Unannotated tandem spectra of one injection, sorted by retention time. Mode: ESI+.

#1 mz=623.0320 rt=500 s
strong (>30%): 623.032 540.004 477.987
medium (5-30%): 558.015 393.963 475.990 455.983 413.969 541.007 415.967 331.943 351.952 289.932
weak (<5%): 457.976 395.960 290.915 478.980 353.947

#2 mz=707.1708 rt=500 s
strong (>30%): 707.170
weak (<5%): 184.871 356.059 355.062 357.059 299.051 359.058 373.088 223.050 358.060 431.084 225.030 361.019 569.467 446.699 140.046 366.764 200.935 283.046 301.051 568.250 90.948

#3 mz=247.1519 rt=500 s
strong (>30%): 124.062
medium (5-30%): 148.070 125.064 107.036 149.058 175.080 80.917 165.088 150.085

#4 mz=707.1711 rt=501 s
strong (>30%): 707.170
weak (<5%): 357.058 355.061 359.022 356.061 358.060 299.052 361.017 373.090 223.047 300.051 360.018 431.080 301.047 225.032 286.996 284.997 372.098

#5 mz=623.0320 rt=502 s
strong (>30%): 623.032 540.004 477.985
medium (5-30%): 558.016 393.964 475.988 455.981 331.944 415.968 413.969 541.007 289.931 351.951 353.947
weak (<5%): 457.980 478.986

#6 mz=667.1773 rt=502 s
strong (>30%): 359.020 341.009 360.021
medium (5-30%): 239.080 355.060 225.026 429.083 167.034 149.022 299.049 284.997 221.068 361.018 73.015 430.084 342.009 147.043 356.062 343.002 281.039 266.986 240.080

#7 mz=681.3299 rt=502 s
strong (>30%): 681.329 607.291 563.300
medium (5-30%): 608.296 649.304 355.061 622.315 564.301 503.240 359.019 565.244 650.306 465.223 480.249 623.320 223.047 284.997 429.083 371.091 299.050 504.245 594.320

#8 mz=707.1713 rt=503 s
strong (>30%): 707.171
weak (<5%): 357.058 355.062 356.063 299.052 223.047 284.997 361.018 301.048 225.031 300.049 359.019 704.314 358.060 286.995 360.020 341.012 73.014 431.082 373.091 224.048 705.316

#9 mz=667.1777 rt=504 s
strong (>30%): 359.020 225.027 360.022 622.029 341.006 284.801 355.062 149.023
medium (5-30%): 285.000 147.043 429.086 184.869 239.080 342.010 361.023 221.068 430.076 162.888 446.707 167.033 431.079 623.035

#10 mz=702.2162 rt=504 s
strong (>30%): 355.060 359.017 615.297 299.051 671.287 643.288 284.995
medium (5-30%): 616.297 573.246 356.070 223.046 429.082 284.801 225.028 360.025 361.021 346.773 357.058 371.091 297.068 675.310 617.309

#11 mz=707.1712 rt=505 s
strong (>30%): 707.171
medium (5-30%): 704.315
weak (<5%): 617.294 200.935 705.314 616.302 184.867 285.804 284.798 672.288 614.282 223.049 346.779 164.904 342.766 676.333 630.233 563.525 373.090 360.018 225.038 358.059

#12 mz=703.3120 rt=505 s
strong (>30%): 703.317 355.062
medium (5-30%): 616.300 284.800 612.279 299.053 429.083 356.061 359.021 574.254 223.044 73.016 184.869 671.290 369.783 615.295 600.269 371.098 557.284 629.274 296.883 285.807

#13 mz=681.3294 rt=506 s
strong (>30%): 649.300 681.328 607.289 563.301 608.293 503.242
medium (5-30%): 650.306 622.320 589.286 678.487 284.799 564.305 565.245 590.287 480.250 504.243 465.221 623.321 565.310 609.300 621.308 580.281

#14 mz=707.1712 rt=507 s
strong (>30%): 707.169
medium (5-30%): 284.805 184.870 285.803
weak (<5%): 357.060 200.934 705.518 446.715 352.788 373.100 471.249 262.840 316.272 223.045 704.331 228.995 343.006

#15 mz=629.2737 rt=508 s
strong (>30%): 629.273 587.228
medium (5-30%): 184.869 588.226 589.234 499.250
weak (<5%): 543.224 500.254 285.801 346.775 190.879 302.815 515.195 533.209 185.870 605.247 226.930 559.221 514.175 606.241 352.794 202.879

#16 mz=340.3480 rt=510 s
strong (>30%): 256.249 298.298 340.347
medium (5-30%): 257.252 299.301 238.236
weak (<5%): 102.064 88.046 300.304 239.242 116.080 138.102 166.138 172.150 102.099 124.086 258.255

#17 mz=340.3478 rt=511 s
strong (>30%): 256.249 298.299 340.348
medium (5-30%): 257.252 299.301 238.236
weak (<5%): 102.065 88.046 149.109 116.081 83.056 172.149 74.028 109.073 236.220

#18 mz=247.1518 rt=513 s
strong (>30%): 124.061
medium (5-30%): 165.093 148.063 80.921 230.870 66.001

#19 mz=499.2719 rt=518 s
strong (>30%): 499.270
medium (5-30%): 184.867 284.799 226.935
weak (<5%): 158.944 190.880 182.873 162.887 496.453 288.957 346.780 347.776

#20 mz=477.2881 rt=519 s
strong (>30%): 253.028 309.094 365.158
medium (5-30%): 310.095 271.045 254.034 184.867 147.094 91.025 366.163
weak (<5%): 251.031 327.105 80.919 176.988 158.944 162.885 272.041 477.289 474.295 106.925

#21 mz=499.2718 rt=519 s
strong (>30%): 499.271 184.871
medium (5-30%): 162.887 252.864 285.806 284.804 282.808 158.943 242.831
weak (<5%): 437.184 90.947

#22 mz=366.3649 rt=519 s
strong (>30%): 366.363 184.869 83.056 139.087 95.057 163.127 128.082 107.058 349.334 149.109 331.325 121.073 100.046 135.091 142.099
medium (5-30%): 93.040 111.057 97.035 97.074 261.245 81.038 170.133

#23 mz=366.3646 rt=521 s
strong (>30%): 184.870 366.364 95.058
medium (5-30%): 97.074 284.284 97.038 83.055 125.068 85.073 142.099 107.058 67.022 73.014 186.867 128.082 81.041 145.076 133.076 111.091

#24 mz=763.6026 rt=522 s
strong (>30%): 763.600 402.295
medium (5-30%): 403.298 461.375 284.803
weak (<5%): 760.631 226.934 404.298 116.046 158.943 216.902 761.647 184.871 462.370 344.767 400.272 359.303 218.907 119.063 157.079 286.809 356.283

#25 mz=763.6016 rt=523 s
strong (>30%): 763.604 402.293
medium (5-30%): 461.373 403.294
weak (<5%): 284.802 462.370 342.762 116.044 184.870 135.098 352.796 82.916 252.865 760.635 162.883 242.884 339.180 400.287 343.761 761.521 158.941 759.612

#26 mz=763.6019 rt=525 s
strong (>30%): 763.601 402.293
medium (5-30%): 403.297 284.801
weak (<5%): 461.362 352.794 462.378 358.302 116.044 226.932 90.947 400.278 356.288 446.710 184.865 344.758 760.623 121.073 285.812 294.923 231.047 761.637

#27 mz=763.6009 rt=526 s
strong (>30%): 763.601
medium (5-30%): 402.293 403.295 116.046 461.373 462.370
weak (<5%): 226.937 284.801 358.300 107.940 184.869 140.043 342.762 147.096 288.229 269.213 95.057 761.650 760.626 344.213 346.779 161.108

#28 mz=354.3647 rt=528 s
strong (>30%): 312.315 354.363
medium (5-30%): 313.319 270.267
weak (<5%): 314.322 294.302 116.080 130.099 266.266 102.066 184.868 180.155

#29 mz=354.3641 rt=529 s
strong (>30%): 312.316 354.364
medium (5-30%): 313.317
weak (<5%): 270.265 314.323 294.303 116.080 130.097 102.065 284.280 266.270 166.140

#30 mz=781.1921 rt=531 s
strong (>30%): 781.191
weak (<5%): 357.059 355.060 299.050 356.066 361.020 359.018 284.997 223.046 373.090 301.047 371.092 431.077 300.050 726.511 360.020 282.038 372.093 429.080 224.047 225.045 286.995

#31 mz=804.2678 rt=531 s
strong (>30%): 541.119 467.099 359.049 542.115 468.098 543.117
medium (5-30%): 469.098 361.044 285.026 360.047 355.061 544.122 299.046 470.096 211.002 429.082 284.801 223.048 615.135 371.091 226.938 357.060

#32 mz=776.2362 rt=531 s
strong (>30%): 355.061 299.050 356.062 359.020 371.092
medium (5-30%): 223.047 357.060 284.996 429.082 341.009 281.038 372.093 225.028 373.087 445.112 360.021 430.081 297.070 300.052 361.019 266.986 224.048

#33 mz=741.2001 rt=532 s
strong (>30%): 299.050 359.020 281.039
medium (5-30%): 415.029 149.022 167.035 239.079 300.051 355.061 360.020 341.007 225.027 301.048 344.966 221.068 147.043 429.081 284.998 361.018 416.029 282.039 503.104

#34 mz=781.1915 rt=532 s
strong (>30%): 781.191
medium (5-30%): 357.059
weak (<5%): 355.061 356.062 299.050 361.017 373.090 358.060 300.051 301.047 359.022 223.047 431.082 284.998 371.093 286.997 285.999 360.019 225.037 372.092 281.038 429.082

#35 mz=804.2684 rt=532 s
strong (>30%): 541.121 359.048 467.099 542.120 543.122
medium (5-30%): 468.099 469.098 355.062 299.049 360.048 470.095 356.066 429.081 285.026 300.051 371.093 372.091 544.115 286.031 615.139 545.123
weak (<5%): 136.976

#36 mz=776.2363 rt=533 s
strong (>30%): 355.061 299.050 359.019 356.063
medium (5-30%): 223.047 371.092 284.997 429.084 281.038 357.058 300.049 225.026 360.022 430.082 372.095 341.009 224.048 297.072 361.020 73.015 167.035 149.023

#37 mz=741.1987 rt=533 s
strong (>30%): 299.050 359.019 149.022 239.079 300.051
medium (5-30%): 225.026 281.039 167.035 415.029 341.008 147.042 355.059 221.067 360.023 301.048 344.968 284.997 73.015 361.017 417.030 356.059 150.024

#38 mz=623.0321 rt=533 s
strong (>30%): 623.031 540.004
medium (5-30%): 477.985 558.016 455.983 475.990 393.964 541.006 413.970 415.964 351.950 331.944 457.975
weak (<5%): 478.981 289.932 373.954

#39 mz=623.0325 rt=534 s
strong (>30%): 623.032 540.005 477.986
medium (5-30%): 558.014 393.963 475.989 455.983 415.968 541.008 413.969 331.943 351.952
weak (<5%): 289.933 290.915 269.922 349.955 395.960 457.978 478.987 373.955 291.927 414.959

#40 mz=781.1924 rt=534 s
strong (>30%): 781.192
medium (5-30%): 726.505
weak (<5%): 284.801 223.046 357.060 342.765 299.053 356.056 358.055 355.065 410.748 216.907 285.802 361.015 371.095 779.516 359.051 190.885 184.869 353.793 242.831 412.747

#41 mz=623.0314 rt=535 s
strong (>30%): 623.030 540.004 477.985 558.016
medium (5-30%): 393.964 475.989 455.982 541.009 413.970 415.968 331.943 457.978 351.952 289.931
weak (<5%): 269.922 395.958 373.957

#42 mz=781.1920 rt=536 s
strong (>30%): 781.191
medium (5-30%): 726.505 284.801 352.791 107.940 299.052
weak (<5%): 216.903 342.762 356.064 410.756 285.802 357.058 424.286 506.670 226.933 300.053 373.085 64.945 727.511 298.840 779.486 778.952

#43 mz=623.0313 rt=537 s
strong (>30%): 623.032 540.004
medium (5-30%): 558.016 477.985 393.963 475.990 455.984 415.967 413.968 541.004 331.945 351.951 457.980 478.985
weak (<5%): 289.930 269.923 353.947 274.918 559.016

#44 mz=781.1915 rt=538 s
strong (>30%): 781.193 284.800
medium (5-30%): 726.508 226.935 342.765 302.802 553.396 352.789 779.518 727.547 190.882 445.118 216.907 299.040 158.941 184.871 309.962 361.782 275.041 410.867 727.505 357.055

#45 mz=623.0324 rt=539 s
strong (>30%): 623.031 540.004 558.015
medium (5-30%): 477.986 475.990 393.963 455.982 415.966 413.971 331.944 541.007 351.952 289.930
weak (<5%): 457.979 395.958 290.916 291.926 373.958 311.934 559.019 478.980 353.946

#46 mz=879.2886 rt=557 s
strong (>30%): 541.119 542.120 433.070 543.120 467.098 355.061 359.048
medium (5-30%): 468.096 544.119 615.141 360.047 434.072 469.100 361.041 285.023 435.071 617.140 336.918 226.936 616.136 299.047 352.792

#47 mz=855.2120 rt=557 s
strong (>30%): 855.213
medium (5-30%): 355.060 357.060 356.063 371.094
weak (<5%): 359.018 372.095 299.048 223.048 284.998 431.085 360.021 373.088 361.019 358.061 301.049 429.083 300.049 445.111 224.045 430.086 225.035

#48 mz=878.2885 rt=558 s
strong (>30%): 541.119 542.119 467.096 433.068 543.117
medium (5-30%): 359.047 355.061 468.101 615.136 469.094 434.068 544.114 360.048 299.054 211.001 361.047 435.071 285.028
weak (<5%): 429.087 616.136 545.114 356.061

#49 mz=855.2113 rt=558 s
strong (>30%): 855.211
medium (5-30%): 355.061 356.062 357.059 299.052 371.092 373.091
weak (<5%): 359.019 223.047 361.017 360.019 300.051 372.094 429.084 358.060 431.081 284.999 430.083 341.010 301.048 224.049 447.113

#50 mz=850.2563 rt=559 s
strong (>30%): 355.061 371.092 356.061 299.050
medium (5-30%): 359.020 429.083 223.047 357.059 284.998 372.094 445.115 430.085 341.009 281.038 297.069 360.017 300.051 373.086 225.027 446.115 431.081 361.019

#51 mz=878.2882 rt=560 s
strong (>30%): 541.119 542.121 467.097 543.117 433.070 359.047
medium (5-30%): 468.100 544.119 355.061 615.135 469.094 360.048 435.066 434.071 616.138 356.061 617.133 285.027 545.112 299.050 361.043
weak (<5%): 371.090

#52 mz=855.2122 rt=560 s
strong (>30%): 855.212
medium (5-30%): 355.060 357.058 356.061 299.051
weak (<5%): 371.093 284.997 359.020 223.048 358.060 430.085 372.092 361.016 360.022 301.048 300.050 373.088 225.026 343.007 431.080 286.996 429.079

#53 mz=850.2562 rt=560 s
strong (>30%): 355.061 356.062 299.051 359.020 371.093
medium (5-30%): 223.047 357.059 429.083 284.997 281.039 341.012 360.020 373.087 225.028 300.052 430.082 361.015 372.090 297.071 445.115 446.113 167.034

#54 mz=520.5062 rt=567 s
strong (>30%): 282.267 283.270
medium (5-30%): 520.504 184.869 90.949 158.942 190.881 80.916 517.367
weak (<5%): 127.089 218.901 284.806 242.830 299.046 295.138 149.021 355.177 82.915 163.126 300.049 147.044

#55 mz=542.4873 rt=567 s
strong (>30%): 542.486
medium (5-30%): 200.933 90.949 301.044 80.918 540.457 184.872 499.270
weak (<5%): 373.190 107.941 158.936 284.795 284.291 132.945 341.219 205.027 64.948 238.897 150.018 254.969

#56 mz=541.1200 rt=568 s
strong (>30%): 541.118
medium (5-30%): 282.265 283.271 200.934 158.942 264.255 184.870 301.046 269.845
weak (<5%): 90.948 283.034 80.916 499.274 539.312 539.453 107.939 284.282 132.965 204.042 146.980 176.922 82.916

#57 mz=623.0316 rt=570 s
strong (>30%): 623.032 540.003
medium (5-30%): 477.984 558.016 393.965 475.991 455.983 413.971 415.965 541.009 331.945 351.949 289.929 457.977
weak (<5%): 349.954 290.919 559.017 373.957 414.950 353.947 158.944 395.957

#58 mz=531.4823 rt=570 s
strong (>30%): 531.482
medium (5-30%): 158.943 90.949 528.450 529.456
weak (<5%): 226.935 184.870 190.882 107.938 105.041 294.930 191.882 529.371 123.018 295.073 191.011

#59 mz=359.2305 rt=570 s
strong (>30%): 359.231
medium (5-30%): 90.947 357.194 184.869
weak (<5%): 158.940

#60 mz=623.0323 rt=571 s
strong (>30%): 623.031 540.004 477.985
medium (5-30%): 558.015 475.992 393.963 455.981 413.971 415.967 331.943 351.951 541.008 269.924 287.936 391.966 311.938 289.931
weak (<5%): 158.942 290.916 125.967 329.947 353.950

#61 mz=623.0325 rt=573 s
strong (>30%): 623.031 540.004
medium (5-30%): 477.985 558.015 455.981 393.965 475.986 415.965 541.008 413.974 331.946 351.949 269.923 290.913
weak (<5%): 329.953 373.955 457.979 478.981 248.966 287.939

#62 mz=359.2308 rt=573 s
strong (>30%): 359.230
medium (5-30%): 158.941 184.869 90.947 226.931 357.278

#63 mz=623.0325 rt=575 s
strong (>30%): 623.031 540.005 477.985
medium (5-30%): 558.015 475.990 393.962 455.979 541.008 413.971 331.944 415.966 216.907
weak (<5%): 351.944 289.925 158.943 457.981 311.938

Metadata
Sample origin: Cyanobacteria
Instrument: maXis
Method: C18 reversed phase, ESI, maXis Q-TOF
Title: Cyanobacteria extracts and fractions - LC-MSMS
